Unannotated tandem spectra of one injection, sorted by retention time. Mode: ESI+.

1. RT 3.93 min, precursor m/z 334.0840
[
293.0576:100,
288.0523:66,
270.0417:64,
311.0681:19,
334.0845:18,
293.1716:12,
294.0605:10,
158.9735:8,
252.0303:7,
205.0492:5,
271.0446:5,
289.0551:5,
163.0724:4,
317.1370:4,
176.9842:4,
141.0656:3,
299.1264:2
]

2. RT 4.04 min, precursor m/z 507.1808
[
261.1066:100,
415.1326:78,
445.1430:27,
383.1064:26,
459.1588:19,
323.1433:8,
416.1354:8,
83.0490:6,
262.1095:5,
177.0881:5,
207.0986:4,
143.1065:3,
339.0803:3,
243.1375:3,
446.1469:3,
488.3435:3,
55.0545:3,
385.1176:3,
221.0414:2,
384.1083:2,
460.1606:2,
185.0543:2
]

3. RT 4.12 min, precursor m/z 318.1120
[
272.0801:100,
290.0905:25,
295.0958:20,
254.0692:13,
273.0836:7,
151.0725:6,
277.0844:5,
197.1323:4,
73.0283:4,
318.1078:4,
236.0574:4,
165.0885:4,
95.0854:3,
278.0498:3,
109.1010:3,
121.1010:3,
119.0854:3,
107.0854:3,
159.1165:3,
173.1321:3,
133.1010:3,
81.0698:3,
93.0697:3,
287.0879:2,
171.1164:2,
163.0728:2,
229.0728:2,
145.1011:2,
157.1008:2,
291.0937:2,
69.0698:2,
147.1164:2,
313.1064:2,
105.0698:2
]

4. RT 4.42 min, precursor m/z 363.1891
[
363.1855:100,
202.0495:96,
174.0546:43,
162.0546:22,
278.0804:18,
306.0753:12,
163.0720:11,
207.0988:11,
345.2039:9,
121.0281:8,
319.1068:8,
177.0880:8,
203.0529:8,
291.1129:5,
190.0496:5,
146.0598:5,
288.1566:5,
161.0229:4,
327.1953:4,
269.1344:4,
249.0540:3,
175.0581:3,
109.1011:3,
208.1040:3,
81.0698:3,
262.0858:2,
277.0488:2,
239.1231:2,
292.1501:2,
95.0854:2,
225.1085:2,
125.0960:2,
159.1166:2
]

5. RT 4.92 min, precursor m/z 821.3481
[
387.1792:100,
369.2027:56,
388.1826:14,
296.0647:13,
315.1944:10,
299.1635:7,
370.2060:7,
475.1714:6,
174.0672:5,
111.0802:5,
161.0957:4,
133.1009:4,
435.1790:4,
91.0540:3,
119.0490:2,
343.1526:2,
215.0699:2
]

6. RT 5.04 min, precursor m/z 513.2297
[
177.0880:100,
405.1507:87,
329.0984:68,
163.0723:39,
207.0985:28,
375.1401:22,
109.0282:20,
299.0881:16,
343.1139:13,
255.0983:10,
167.0335:9,
406.1542:8,
373.1246:8,
137.0231:7,
301.1043:7,
271.0940:6,
285.1095:5,
423.1604:5,
330.1009:5,
345.1298:4,
227.1031:4,
139.0388:4,
283.0943:3,
481.2018:3,
311.0881:3,
165.0881:3,
121.0281:3,
237.0883:3,
313.1040:3,
257.1139:3,
283.1508:2,
178.0928:2,
393.1490:2,
315.1191:2,
275.0903:2,
253.1402:2
]

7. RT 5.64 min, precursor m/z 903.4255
[
463.2078:100,
299.0881:89,
464.2111:14,
300.0915:7
]

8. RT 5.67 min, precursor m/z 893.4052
[
441.2262:100,
453.1884:57,
277.1065:53,
177.0907:22,
442.2295:15,
275.0909:11,
454.1917:8,
259.0962:6,
215.0701:5,
452.2352:5,
249.1114:5,
439.2101:5,
278.1101:5,
233.0804:5,
187.0750:4,
219.1014:4,
381.2052:3,
365.1737:3,
174.0674:3,
173.0594:3,
159.0801:3,
231.1013:3,
451.2102:3,
205.0853:3,
107.0489:3,
203.1061:3,
69.0699:3,
299.0882:3,
463.2073:3,
161.0956:3,
423.2162:2,
137.0957:2,
163.1113:2
]

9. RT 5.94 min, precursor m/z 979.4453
[
541.2405:100,
461.1924:65,
509.2138:35,
542.2438:13,
462.1959:7,
465.1848:6,
497.2117:6,
346.0526:5,
510.2170:4,
439.2108:3,
296.0648:3
]

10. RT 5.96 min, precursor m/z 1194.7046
[
439.2104:100,
318.2995:50,
440.2138:13,
300.2891:8,
282.2785:6,
319.3026:4,
367.2261:4,
163.1114:3,
174.0671:2
]

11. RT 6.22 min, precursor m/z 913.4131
[
475.2086:100,
461.1923:98,
296.0647:38,
476.2123:17,
462.1959:14,
325.0674:9,
297.0694:8,
459.1766:5,
477.1865:5,
299.0885:4,
639.2898:2
]

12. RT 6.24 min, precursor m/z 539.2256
[
539.2240:100,
403.0989:35,
359.1096:9,
495.1954:5,
375.1040:5,
343.0779:4,
361.0881:4,
404.1025:4,
371.0726:3,
285.0370:3,
257.0414:2,
507.1968:2,
317.0631:2,
275.0896:2,
376.1105:2,
69.0699:1,
315.0833:1,
275.0531:1,
303.0840:1,
289.0671:1,
57.0701:1,
261.0733:1,
253.0099:1,
299.0518:1,
331.0779:1,
359.0723:1,
276.0592:1,
385.0889:1,
245.0779:1,
360.1126:1,
377.1206:1,
295.0561:1,
271.0939:1,
344.0769:1,
107.0494:1,
511.2315:1
]

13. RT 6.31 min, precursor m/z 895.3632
[
296.0646:100,
459.1765:39,
297.0694:10,
460.1797:5
]

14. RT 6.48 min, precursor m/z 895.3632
[
296.0646:100,
459.1766:41,
297.0696:11,
460.1798:5
]

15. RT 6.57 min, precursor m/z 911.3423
[
296.0648:100,
297.0688:38,
473.1922:15,
474.1958:12,
459.1769:12,
460.1801:10,
312.0386:7,
298.0723:6,
461.1898:6,
275.0910:3,
475.1540:3,
69.0698:2
]

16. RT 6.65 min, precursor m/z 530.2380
[
318.0963:100,
336.1069:47,
319.0996:9,
337.1103:4,
290.1016:3,
288.0860:3,
489.2249:2,
272.0913:2
]

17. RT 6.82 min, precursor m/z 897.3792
[
296.0647:100,
461.1921:37,
459.1767:31,
297.0696:17,
897.3785:15,
623.2953:9,
460.1799:6,
462.1955:5,
295.0571:4,
325.0675:4,
275.0908:4,
433.1602:2
]

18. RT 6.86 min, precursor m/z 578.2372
[
366.0962:100,
384.1068:40,
367.0996:10,
91.0541:9,
385.1101:4,
320.0909:3,
336.0857:3,
338.1016:2
]

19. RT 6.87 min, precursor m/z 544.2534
[
332.1120:100,
350.1224:45,
333.1153:10,
351.1256:5,
304.1169:3,
302.1016:2,
286.1068:2
]

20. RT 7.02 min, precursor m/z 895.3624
[
296.0646:100,
459.1765:31,
297.0704:16,
895.3627:8,
621.2797:7,
460.1799:4,
99.0802:4,
433.1607:3,
275.0906:3,
295.0571:3,
69.0698:2
]

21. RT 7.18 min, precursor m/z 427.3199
[
69.0699:100,
427.3229:67,
83.0854:36,
123.0438:34,
409.3109:31,
324.3257:29,
81.0698:23,
95.0854:21,
267.1740:21,
133.1010:21,
71.0491:20,
391.3000:19,
57.0701:19,
107.0853:19,
147.1166:17,
105.0698:17,
121.1011:16,
93.0698:16,
285.1848:15,
145.1008:15,
119.0853:14,
159.1165:14,
71.0854:14,
109.1010:13,
173.0959:13,
99.0803:12,
125.1323:12,
161.1322:12,
135.1167:11,
175.1118:10,
123.1169:10,
147.0801:9,
217.1943:9,
55.0545:9,
214.1071:9,
157.1010:8
]

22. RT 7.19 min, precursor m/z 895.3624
[
296.0645:100,
459.1765:29,
297.0705:18,
621.2797:8,
895.3629:6,
460.1797:4,
99.0802:4,
433.1605:3,
295.0569:2,
139.0750:2
]

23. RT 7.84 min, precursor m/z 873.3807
[
274.0829:100,
275.0901:43,
313.0697:39,
244.2178:18,
341.0645:15,
202.0619:12,
243.2101:10,
356.0877:9,
187.1477:9,
355.0802:8,
285.0750:6,
117.0696:6,
83.0853:4,
131.0853:4,
93.0697:4,
215.1789:4,
269.0440:4,
109.1010:3,
231.0647:3,
145.1008:3,
557.2880:3,
81.0697:3,
121.1009:3,
95.0853:3,
241.0488:3,
107.0853:3,
119.0852:3,
69.0698:3,
159.1164:3,
105.0696:3,
185.0591:3,
599.2990:3,
314.0731:3,
108.0932:2,
174.0671:2,
276.0937:2
]

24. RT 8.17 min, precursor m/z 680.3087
[
465.1306:100,
609.2597:95,
270.0620:41,
680.2995:40,
412.1556:38,
637.2911:28,
438.1436:28,
610.2639:21,
364.0711:15,
421.1407:14,
466.1341:13,
440.1896:11,
483.2065:10,
448.1270:10,
336.0756:10,
442.2030:9,
662.2985:9,
447.1157:9,
288.0527:9,
453.1813:8,
485.2234:7,
391.0544:7,
275.0910:7,
147.1164:7,
189.1270:6,
463.1497:6,
638.2948:6,
406.0795:6,
392.1371:6,
187.1482:6,
392.0648:5,
512.2092:5,
377.1750:5,
100.1120:5,
69.0699:5,
341.0908:5
]

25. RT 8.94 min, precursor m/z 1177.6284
[
177.0878:100,
207.0983:35,
637.3165:23,
99.0802:12,
163.0722:9,
283.1506:7,
193.1192:6,
253.1401:6,
223.1296:5,
638.3195:4,
109.0281:4,
607.3071:4,
178.0919:4,
141.0542:3,
171.0648:3,
239.1245:3,
127.0386:2
]

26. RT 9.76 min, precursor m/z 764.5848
[
311.2937:100,
199.1325:94,
312.2971:12,
200.1359:7,
109.1010:6,
309.2776:5,
67.0542:5,
213.1479:4,
73.0283:4,
764.5952:3,
81.0698:3,
120.9658:2,
95.0854:2,
57.0701:2,
389.2055:2
]

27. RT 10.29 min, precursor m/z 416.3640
[
151.0751:100,
416.3639:88,
191.1064:29,
150.0673:27,
152.0825:11,
398.2683:10,
200.0914:9,
164.0829:5,
177.0907:4,
134.0962:3,
156.1016:3,
205.1220:2,
399.2719:2,
122.0726:2,
168.1017:2,
58.0653:2,
192.1105:2
]

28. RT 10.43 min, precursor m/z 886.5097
[
119.0854:100,
427.2504:35,
428.2525:10,
120.0887:7,
133.0646:6,
229.0009:6,
111.0439:4,
413.2166:4,
135.0802:4,
129.0544:4,
573.3061:3,
99.0439:3,
69.0334:3,
81.0334:2,
91.0541:2,
214.9854:2,
247.0118:2,
429.2504:2,
297.0630:2
]

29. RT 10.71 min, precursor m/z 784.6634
[
309.2781:100,
184.0730:13,
310.2816:12,
69.0699:3,
83.0854:2
]

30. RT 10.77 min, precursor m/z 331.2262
[
313.2158:100,
295.2048:96,
109.1010:86,
211.1471:82,
223.1477:74,
135.1166:72,
277.1935:65,
239.1427:49,
107.0852:47,
191.1788:46,
95.0853:44,
121.1008:41,
133.1008:39,
188.0544:39,
198.1119:35,
161.1319:35,
147.1163:35,
157.1003:35,
257.1537:34,
163.1484:34,
213.1633:32,
283.2035:32,
141.0540:32,
209.1327:31,
197.1333:27,
81.0697:19,
83.0853:19,
213.1276:18,
227.1421:17,
95.0489:17,
304.1909:17,
116.1065:17,
123.1163:16,
267.2097:16,
229.1572:16,
224.1554:15
]

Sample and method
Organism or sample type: Alternaria
Acquired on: Q Exactive
Time: 3 weeks
Material: fungal culture extract
Method: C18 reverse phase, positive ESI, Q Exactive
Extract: ethyl acetate
Title: Chemical and Genetic Fungal Diversity
Accession: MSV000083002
